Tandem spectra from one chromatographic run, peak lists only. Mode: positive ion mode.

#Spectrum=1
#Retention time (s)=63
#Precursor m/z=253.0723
mz;Intensity
74.025;352
134.983;387
146.005;401
161.039;345
165.901;612
166.910;345
174.031;668
183.030;908
184.032;366
192.037;999
199.061;345
203.929;345
213.033;485
219.165;366
234.026;366
234.951;549
236.932;493
237.151;366
//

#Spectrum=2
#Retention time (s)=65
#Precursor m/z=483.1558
mz;Intensity
210.949;49
219.923;48
232.928;60
251.085;60
252.038;46
253.067;999
253.120;50
254.071;227
255.073;102
255.860;48
257.065;46
285.164;49
348.020;48
384.893;46
//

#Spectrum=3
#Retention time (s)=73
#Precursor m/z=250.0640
mz;Intensity
118.918;246
148.995;273
156.002;279
161.036;279
162.976;229
166.101;240
174.028;300
179.959;240
183.031;999
192.039;279
211.047;284
211.915;273
213.032;742
213.061;339
222.034;251
223.042;262
234.940;453
237.069;311
//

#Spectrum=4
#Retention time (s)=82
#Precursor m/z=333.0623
mz;Intensity
134.953;70
158.974;66
177.055;64
178.943;146
197.958;63
236.028;64
253.066;999
254.073;246
255.037;99
255.062;100
256.962;130
257.052;64
257.976;80
271.085;66
275.950;83
287.024;62
291.069;64
324.989;69
//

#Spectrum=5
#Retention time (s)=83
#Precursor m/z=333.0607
mz;Intensity
101.949;65
134.952;68
142.974;62
165.028;73
178.945;171
179.963;114
197.969;141
205.119;70
237.084;64
253.066;999
253.982;82
254.072;306
256.957;145
257.058;77
257.978;100
271.077;92
312.928;62
327.055;68
//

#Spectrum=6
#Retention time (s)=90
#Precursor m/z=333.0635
mz;Intensity
95.084;51
101.949;54
132.961;55
134.960;70
164.936;58
178.948;103
179.962;51
196.958;55
197.969;99
212.995;55
217.944;68
253.068;999
254.068;214
256.902;53
261.060;61
266.987;61
272.088;61
331.021;59
//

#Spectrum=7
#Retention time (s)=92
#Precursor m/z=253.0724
mz;Intensity
96.002;299
107.081;299
116.009;319
119.101;374
137.000;333
153.053;333
155.031;279
161.034;360
162.971;469
165.899;279
174.025;659
175.006;285
177.034;306
183.034;999
191.125;313
192.038;734
213.033;571
242.075;347
//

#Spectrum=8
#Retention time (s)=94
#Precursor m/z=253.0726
mz;Intensity
121.011;367
134.939;265
145.097;271
153.045;301
169.010;271
174.023;650
183.029;963
184.021;307
185.027;289
185.984;325
187.924;301
192.040;999
193.036;361
213.032;632
216.935;325
227.079;295
234.944;403
239.940;283
//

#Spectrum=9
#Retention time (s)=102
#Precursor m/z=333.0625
mz;Intensity
101.945;64
132.942;62
178.940;65
179.961;62
196.957;70
197.970;142
235.068;75
238.087;90
238.960;75
253.065;999
254.067;128
255.064;57
256.961;123
260.092;64
264.851;60
270.072;60
295.034;60
333.060;67
//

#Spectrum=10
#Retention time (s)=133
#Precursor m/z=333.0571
mz;Intensity
102.008;69
127.156;58
148.866;54
154.996;53
164.936;67
178.945;61
199.052;58
202.997;50
213.073;50
227.015;51
253.066;999
254.067;183
255.074;101
263.070;62
269.046;114
271.073;101
317.050;50
320.016;50
//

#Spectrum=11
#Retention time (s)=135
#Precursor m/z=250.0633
mz;Intensity
73.076;463
111.007;472
149.063;490
157.068;400
162.010;545
171.060;372
174.022;463
182.053;481
183.028;472
183.937;400
193.066;481
193.147;400
213.032;808
227.024;418
231.082;999
234.941;672
237.108;545
242.933;481
//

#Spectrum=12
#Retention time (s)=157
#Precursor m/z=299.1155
mz;Intensity
111.111;330
145.100;338
152.984;354
165.044;417
172.033;346
191.017;346
196.994;330
219.098;999
220.067;370
221.016;433
221.081;425
224.098;441
233.962;370
243.032;448
250.054;708
259.062;370
279.166;330
296.987;362
//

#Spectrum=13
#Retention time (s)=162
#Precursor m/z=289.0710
mz;Intensity
153.053;98
163.010;80
170.042;71
171.065;115
183.030;80
199.062;101
217.067;159
219.059;71
225.046;73
227.025;107
228.065;88
231.084;150
250.058;658
251.063;106
252.053;121
259.064;999
260.065;70
268.075;165
//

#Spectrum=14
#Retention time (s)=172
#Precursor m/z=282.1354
mz;Intensity
107.000;632
111.082;586
127.109;770
128.049;632
135.041;620
151.074;689
184.029;677
187.025;586
201.094;655
205.130;999
206.032;747
221.084;861
225.072;609
245.060;712
258.116;609
259.057;655
263.127;609
280.071;815
//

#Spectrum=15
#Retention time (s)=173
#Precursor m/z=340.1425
mz;Intensity
121.063;409
151.038;284
153.054;383
161.094;297
165.056;357
181.087;245
199.831;245
263.091;383
293.099;357
294.090;590
295.115;999
297.093;340
300.276;732
300.777;405
317.129;250
323.115;409
337.182;327
338.200;400
//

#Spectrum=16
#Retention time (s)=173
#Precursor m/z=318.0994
mz;Intensity
114.055;513
117.070;614
122.051;531
134.049;605
159.079;687
162.970;999
163.114;531
169.049;550
180.980;724
240.985;916
242.104;623
242.991;495
256.188;486
277.164;495
286.109;513
299.086;577
301.075;467
316.206;834
//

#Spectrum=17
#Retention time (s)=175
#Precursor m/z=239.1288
mz;Intensity
98.001;390
105.066;342
109.068;322
140.082;335
141.067;329
142.090;322
160.047;322
162.972;581
171.097;322
188.066;369
193.025;335
205.044;322
207.119;506
208.079;479
220.061;383
237.074;465
237.111;356
237.147;999
//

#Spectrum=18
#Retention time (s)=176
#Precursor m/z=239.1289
mz;Intensity
113.094;81
139.018;68
139.072;68
141.019;77
150.046;79
152.991;66
154.982;79
155.118;69
159.056;68
162.970;103
176.039;70
176.121;68
184.032;72
216.032;77
219.130;119
221.046;73
237.145;308
239.125;999
//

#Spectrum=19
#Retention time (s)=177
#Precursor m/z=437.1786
mz;Intensity
161.031;572
173.102;585
191.066;572
205.090;999
225.127;645
232.096;804
243.116;585
251.097;645
259.103;743
299.108;682
326.105;609
358.204;718
359.077;779
378.009;743
417.155;718
435.063;633
435.124;889
435.201;901
//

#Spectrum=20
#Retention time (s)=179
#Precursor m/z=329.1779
mz;Intensity
105.068;682
113.099;431
121.062;776
135.045;446
181.047;510
184.053;410
195.065;446
195.102;474
197.100;524
223.059;582
231.143;553
235.089;482
237.120;611
239.089;546
251.080;474
266.105;446
283.079;532
327.154;999
//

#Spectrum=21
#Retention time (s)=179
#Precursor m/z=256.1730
mz;Intensity
113.067;630
115.066;630
121.061;701
126.046;654
128.060;630
138.019;618
143.072;797
147.041;785
178.945;583
189.094;595
196.957;606
204.153;666
207.177;773
209.065;642
212.143;903
224.993;606
229.135;999
253.085;583
//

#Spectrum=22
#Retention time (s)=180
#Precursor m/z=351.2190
mz;Intensity
121.064;129
129.074;141
155.103;134
163.077;163
179.070;146
213.064;129
219.088;129
273.113;141
274.075;134
278.129;158
288.171;131
305.140;141
332.179;204
335.156;173
349.084;163
349.121;265
349.167;148
349.196;999
//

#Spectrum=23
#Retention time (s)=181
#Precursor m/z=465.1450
mz;Intensity
199.151;142
211.148;168
213.162;147
215.176;130
227.172;142
281.041;108
295.209;108
319.242;124
337.252;345
364.169;126
412.285;999
413.285;266
414.288;164
430.294;680
431.297;237
448.303;121
449.311;163
463.184;108
//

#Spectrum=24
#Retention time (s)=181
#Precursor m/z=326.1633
mz;Intensity
135.119;500
158.047;532
165.087;999
171.086;532
172.090;510
192.072;510
193.050;543
207.142;521
223.066;619
232.060;565
237.075;858
249.112;532
267.257;521
280.115;586
293.052;510
294.143;500
304.716;673
324.193;684
//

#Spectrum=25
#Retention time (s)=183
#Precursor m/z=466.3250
mz;Intensity
158.077;81
159.115;79
199.144;135
209.138;74
210.139;81
211.147;69
295.235;91
337.249;259
407.766;68
412.282;999
413.112;72
413.285;257
414.294;98
430.296;581
431.297;257
448.309;140
449.310;76
466.319;102
//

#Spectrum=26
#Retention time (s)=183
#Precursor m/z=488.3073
mz;Intensity
122.100;510
149.124;520
163.077;510
166.027;622
177.023;571
206.092;500
273.153;540
322.014;500
329.167;612
371.126;510
409.162;632
414.267;714
415.154;602
430.055;551
470.269;591
470.289;693
481.203;520
486.251;999
//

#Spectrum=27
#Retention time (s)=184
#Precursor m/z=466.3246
mz;Intensity
123.078;101
143.083;95
173.130;97
211.142;90
213.162;122
225.160;112
227.140;134
241.191;150
279.129;108
319.239;231
337.251;469
338.258;160
412.283;999
413.285;405
430.291;641
431.297;350
432.301;112
448.304;105
//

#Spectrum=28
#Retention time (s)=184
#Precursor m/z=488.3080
mz;Intensity
135.117;441
160.118;450
171.112;414
175.151;477
183.792;531
274.091;441
306.081;432
337.178;459
338.202;441
340.108;495
403.177;423
413.265;999
444.131;450
446.710;522
447.670;468
470.286;819
485.241;522
486.288;504
//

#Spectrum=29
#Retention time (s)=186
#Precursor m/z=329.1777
mz;Intensity
101.009;118
140.108;106
175.087;110
179.071;114
211.125;118
218.973;114
249.111;135
252.107;114
263.199;135
287.124;310
291.196;169
294.266;114
312.217;149
313.062;153
314.138;188
326.132;114
327.109;122
327.154;999
//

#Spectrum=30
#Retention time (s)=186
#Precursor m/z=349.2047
mz;Intensity
109.061;587
121.059;541
123.040;916
129.955;541
145.103;564
167.108;576
177.087;916
182.080;599
190.050;564
241.097;670
242.096;599
252.120;587
289.133;564
295.168;552
299.127;658
302.098;999
347.127;811
347.184;775
//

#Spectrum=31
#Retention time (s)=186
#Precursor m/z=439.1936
mz;Intensity
122.025;560
132.989;637
143.081;527
203.066;834
229.083;703
233.171;571
234.073;714
245.047;549
249.076;900
256.096;615
260.116;768
261.124;966
313.157;582
331.184;714
344.113;527
349.162;648
436.210;571
437.250;999
//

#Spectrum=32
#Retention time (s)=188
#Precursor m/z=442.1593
mz;Intensity
146.060;445
167.105;672
170.041;472
185.043;490
221.013;500
261.027;463
267.154;445
268.059;999
289.122;481
348.089;508
354.087;463
374.118;717
382.133;517
400.865;472
430.682;590
439.129;500
439.173;490
440.228;690
//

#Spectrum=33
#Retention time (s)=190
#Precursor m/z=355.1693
mz;Intensity
109.063;653
137.095;628
144.088;615
173.097;704
189.069;615
203.117;781
219.041;743
237.078;653
239.108;628
254.090;640
279.096;832
279.189;986
308.123;769
317.132;999
335.193;628
352.265;628
353.186;858
353.228;820
//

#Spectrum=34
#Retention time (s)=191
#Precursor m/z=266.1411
mz;Intensity
107.085;286
121.027;174
147.116;332
149.093;268
165.086;262
170.114;222
174.088;174
175.106;222
191.143;225
197.058;180
214.007;164
234.107;999
235.110;192
240.118;168
247.103;201
264.123;286
264.167;268
264.200;271
//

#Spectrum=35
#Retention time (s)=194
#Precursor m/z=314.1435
mz;Intensity
105.069;231
133.075;82
135.077;80
159.079;80
192.063;149
194.118;85
205.087;100
218.113;182
237.143;999
238.102;94
238.148;274
239.125;95
252.137;141
270.152;99
296.129;303
298.137;94
312.135;87
312.190;87
//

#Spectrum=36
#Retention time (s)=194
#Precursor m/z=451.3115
mz;Intensity
95.082;43
144.085;44
209.106;48
220.106;44
236.126;41
237.145;999
238.147;172
239.152;62
253.110;45
256.140;52
283.201;53
311.160;45
341.148;42
412.117;46
445.772;51
448.241;53
449.141;111
449.195;42
//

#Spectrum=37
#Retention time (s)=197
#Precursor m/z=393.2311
mz;Intensity
114.132;157
153.057;185
157.052;150
177.092;178
203.105;160
214.146;150
230.988;181
250.098;195
265.221;191
269.144;188
270.079;153
304.775;181
311.982;209
315.160;171
317.146;153
333.194;191
391.208;999
391.256;209
//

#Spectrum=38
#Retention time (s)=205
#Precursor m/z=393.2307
mz;Intensity
107.085;127
137.095;125
149.070;146
157.105;122
183.115;120
185.056;127
187.030;120
213.122;135
251.088;172
253.224;138
260.124;117
283.160;135
309.294;172
344.117;156
350.161;127
368.679;164
390.203;120
391.212;999
//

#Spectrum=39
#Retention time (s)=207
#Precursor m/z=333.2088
mz;Intensity
129.073;110
179.961;153
195.106;103
197.136;99
214.120;127
215.918;103
216.146;103
225.070;118
229.119;173
239.231;103
255.207;107
265.004;127
269.108;125
281.071;99
289.100;118
289.176;164
331.077;138
331.189;999
//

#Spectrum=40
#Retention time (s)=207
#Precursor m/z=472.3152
mz;Intensity
126.059;57
130.057;74
171.123;45
190.039;50
231.109;52
247.129;999
248.132;208
260.129;104
316.226;173
317.231;71
327.166;47
329.146;69
343.124;46
344.180;48
360.207;83
361.218;47
374.222;45
438.203;58
//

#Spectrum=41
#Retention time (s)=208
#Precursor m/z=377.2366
mz;Intensity
124.047;198
141.076;180
153.092;195
157.105;166
159.120;166
212.081;177
227.098;177
247.162;184
261.040;173
281.933;177
283.107;166
299.830;173
305.206;206
329.175;198
341.133;191
373.403;173
375.182;252
375.215;999
//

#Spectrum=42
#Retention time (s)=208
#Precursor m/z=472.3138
mz;Intensity
148.049;164
161.041;152
174.062;174
183.029;158
239.132;177
247.128;999
248.130;364
262.135;155
272.170;164
297.141;237
302.208;180
310.164;161
316.226;743
317.223;174
374.230;196
397.260;174
402.226;221
470.220;202
//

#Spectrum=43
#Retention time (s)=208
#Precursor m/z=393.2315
mz;Intensity
102.945;545
113.054;571
133.100;597
147.082;622
156.059;545
168.917;752
177.097;662
198.138;610
246.154;558
251.089;999
252.104;545
269.076;597
328.143;597
338.147;648
338.232;571
365.667;597
391.209;571
391.249;843
//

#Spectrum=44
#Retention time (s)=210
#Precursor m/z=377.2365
mz;Intensity
88.010;177
139.072;236
189.124;271
196.871;193
213.201;193
218.082;220
220.003;181
254.157;322
260.109;201
277.138;185
291.198;212
315.232;252
318.184;228
325.197;208
326.163;224
336.273;208
375.180;315
375.213;999
//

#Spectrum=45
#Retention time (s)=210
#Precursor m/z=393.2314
mz;Intensity
125.060;544
163.071;488
170.073;500
190.122;511
192.843;710
211.082;577
233.093;566
251.085;477
264.952;533
267.124;488
289.157;599
314.173;544
347.382;721
357.304;522
373.669;500
390.254;577
391.170;999
391.210;999
//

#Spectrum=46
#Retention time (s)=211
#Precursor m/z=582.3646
mz;Intensity
100.111;999
121.064;251
160.132;246
161.135;217
230.155;236
238.112;246
263.093;236
276.158;492
277.155;270
395.231;347
423.234;661
424.234;502
445.693;222
452.238;256
466.533;280
531.266;251
550.327;618
551.328;589
//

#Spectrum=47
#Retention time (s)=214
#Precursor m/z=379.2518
mz;Intensity
145.104;142
153.065;130
156.138;142
158.067;136
198.046;148
224.038;145
231.030;151
258.095;139
271.065;130
281.088;142
282.990;202
285.089;139
299.086;219
307.149;136
315.196;139
335.244;139
358.848;128
377.229;999
//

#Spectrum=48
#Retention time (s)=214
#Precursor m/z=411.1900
mz;Intensity
111.074;220
127.033;236
133.105;225
147.089;277
155.081;394
175.085;246
212.136;220
214.123;266
250.120;210
257.096;328
281.098;256
297.083;220
321.178;210
324.174;266
331.190;251
333.097;318
339.202;277
409.256;999
//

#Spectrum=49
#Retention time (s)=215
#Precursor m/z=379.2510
mz;Intensity
109.107;130
123.105;143
159.115;117
163.114;125
171.027;138
221.117;138
263.131;150
287.157;125
308.903;122
326.044;125
331.225;122
357.831;127
363.273;135
367.164;127
376.229;247
377.135;122
377.193;218
377.228;999
//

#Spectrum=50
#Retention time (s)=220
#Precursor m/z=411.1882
mz;Intensity
146.068;639
148.073;639
159.140;674
164.110;628
190.825;546
191.073;546
205.202;732
331.182;999
333.207;686
339.155;569
373.101;639
375.202;569
375.232;744
376.236;558
408.209;569
408.663;709
409.162;918
409.210;628
//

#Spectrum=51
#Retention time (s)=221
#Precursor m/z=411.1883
mz;Intensity
96.086;265
135.119;232
148.122;218
157.100;265
185.116;223
214.126;228
217.143;242
223.098;232
228.101;246
235.122;265
269.044;218
273.193;218
286.025;288
331.189;999
369.185;251
379.129;232
409.161;255
409.254;479
//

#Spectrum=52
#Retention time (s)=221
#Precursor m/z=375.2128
mz;Intensity
104.062;145
105.032;537
105.067;229
148.119;154
191.070;151
226.121;320
245.057;145
253.169;275
254.118;332
254.153;999
255.046;190
255.118;220
255.157;332
256.134;172
277.184;175
299.076;217
316.973;154
339.265;178
//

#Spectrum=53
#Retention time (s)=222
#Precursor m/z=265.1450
mz;Intensity
111.082;495
116.051;381
122.963;409
124.087;390
133.079;543
147.072;562
147.120;390
181.018;409
199.144;362
203.106;371
205.010;419
209.071;447
219.104;371
247.123;428
256.134;599
257.065;533
263.120;999
263.186;637
//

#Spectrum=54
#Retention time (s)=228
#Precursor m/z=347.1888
mz;Intensity
117.072;185
175.077;210
190.001;197
201.026;214
201.083;189
202.021;218
203.100;197
220.088;206
243.148;222
249.183;235
267.189;239
272.144;239
301.141;999
302.142;457
303.058;210
307.150;189
345.165;302
345.204;260
//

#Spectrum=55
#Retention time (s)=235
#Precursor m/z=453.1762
mz;Intensity
176.061;796
176.999;608
184.140;999
224.036;738
243.144;782
251.164;811
275.021;709
275.104;695
310.858;623
325.136;782
351.687;767
363.273;637
364.731;825
367.122;680
392.940;637
407.256;666
413.157;782
450.745;883
//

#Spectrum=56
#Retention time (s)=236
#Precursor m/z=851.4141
mz;Intensity
430.467;30
437.190;999
438.196;352
439.200;107
440.197;54
849.444;49
//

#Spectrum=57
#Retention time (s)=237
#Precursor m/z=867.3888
mz;Intensity
147.084;52
165.131;43
273.156;44
369.215;45
437.190;169
438.191;74
439.237;42
441.116;50
453.166;999
454.171;219
455.157;119
456.165;67
514.175;58
590.966;47
647.851;53
696.656;45
750.371;44
804.916;45
//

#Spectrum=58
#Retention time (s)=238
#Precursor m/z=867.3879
mz;Intensity
252.098;30
273.144;34
288.200;33
374.904;38
437.189;99
438.191;34
453.106;39
453.165;999
453.242;34
454.169;233
454.234;37
454.955;42
455.173;104
458.255;34
489.265;35
523.309;39
557.389;32
//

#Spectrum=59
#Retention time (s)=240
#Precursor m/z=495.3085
mz;Intensity
137.105;193
181.841;193
235.101;725
236.101;252
239.093;237
251.163;218
252.167;187
253.108;570
254.113;187
267.124;999
268.126;174
271.119;445
285.138;825
286.135;308
303.146;233
313.069;153
323.165;156
479.210;168
//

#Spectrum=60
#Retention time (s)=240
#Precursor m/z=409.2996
mz;Intensity
132.025;591
141.076;581
184.129;489
187.109;397
207.027;438
235.093;489
273.138;449
274.147;469
275.173;622
296.257;449
304.174;642
321.232;489
329.226;449
349.273;999
372.227;591
373.219;520
387.123;459
407.292;510
//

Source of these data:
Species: Cyanobacteria
Instrument: maXis
Preparation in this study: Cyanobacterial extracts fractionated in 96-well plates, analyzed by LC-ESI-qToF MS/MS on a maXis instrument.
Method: LC-ESI-qToF MS/MS, maXis
Data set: Cyanobacteria
MassIVE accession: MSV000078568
